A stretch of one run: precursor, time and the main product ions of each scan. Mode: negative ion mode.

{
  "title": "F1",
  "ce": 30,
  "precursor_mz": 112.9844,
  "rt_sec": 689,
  "mzs": [90.645,101.390,102.146,107.391],
  "intensities": [96.2,93.6,93.4,100.0]
}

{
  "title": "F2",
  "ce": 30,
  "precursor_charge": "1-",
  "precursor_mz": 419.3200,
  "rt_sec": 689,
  "mzs": [70.045,113.060,220.807,273.217],
  "intensities": [88.6,100.0,97.5,98.1]
}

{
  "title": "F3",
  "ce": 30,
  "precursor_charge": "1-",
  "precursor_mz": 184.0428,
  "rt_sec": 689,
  "mzs": [76.969,94.979,113.925,148.022,157.051,164.017,166.032,182.027,184.043],
  "intensities": [5.7,2.6,0.6,0.5,0.6,0.7,14.5,2.0,100.0]
}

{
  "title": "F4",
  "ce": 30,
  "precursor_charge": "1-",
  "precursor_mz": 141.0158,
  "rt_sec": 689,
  "mzs": [115.609],
  "intensities": [100.0]
}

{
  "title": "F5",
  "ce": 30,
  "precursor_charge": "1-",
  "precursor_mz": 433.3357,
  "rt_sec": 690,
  "mzs": [181.009,283.264,331.271,364.883,395.878],
  "intensities": [56.3,100.0,92.0,60.9,53.8]
}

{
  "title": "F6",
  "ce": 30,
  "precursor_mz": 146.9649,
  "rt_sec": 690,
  "mzs": [97.667,106.339],
  "intensities": [98.9,100.0]
}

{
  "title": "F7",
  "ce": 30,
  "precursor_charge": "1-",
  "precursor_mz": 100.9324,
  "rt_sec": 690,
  "mzs": [99.925,100.932],
  "intensities": [52.6,100.0]
}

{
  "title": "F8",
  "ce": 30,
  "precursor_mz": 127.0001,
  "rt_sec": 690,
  "mzs": [126.904],
  "intensities": [100.0]
}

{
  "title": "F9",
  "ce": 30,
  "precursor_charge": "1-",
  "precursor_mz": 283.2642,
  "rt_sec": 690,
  "mzs": [70.814,283.264],
  "intensities": [1.1,100.0]
}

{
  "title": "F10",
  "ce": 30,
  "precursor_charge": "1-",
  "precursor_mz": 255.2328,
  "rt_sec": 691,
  "mzs": [255.168,255.233],
  "intensities": [1.0,100.0]
}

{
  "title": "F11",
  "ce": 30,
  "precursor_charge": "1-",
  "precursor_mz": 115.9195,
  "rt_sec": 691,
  "mzs": [81.875,89.013,99.924,115.920],
  "intensities": [2.3,12.4,23.1,100.0]
}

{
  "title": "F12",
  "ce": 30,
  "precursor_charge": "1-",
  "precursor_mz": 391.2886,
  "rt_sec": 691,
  "mzs": [78.890,107.880,187.995,213.151,213.177,331.269],
  "intensities": [8.6,7.5,8.4,44.0,43.4,100.0]
}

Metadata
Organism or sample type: Homo sapiens
Acquired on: Thermo Q Exactive HF hybrid Orbitrap
This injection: genotype: HADHA mutant; mass range: lowmz; time: 12 days; material: iPSC-derived cardiomyocytes; method: reversed phase C18, negative mode; treatment: fatty acid supplementation
Title: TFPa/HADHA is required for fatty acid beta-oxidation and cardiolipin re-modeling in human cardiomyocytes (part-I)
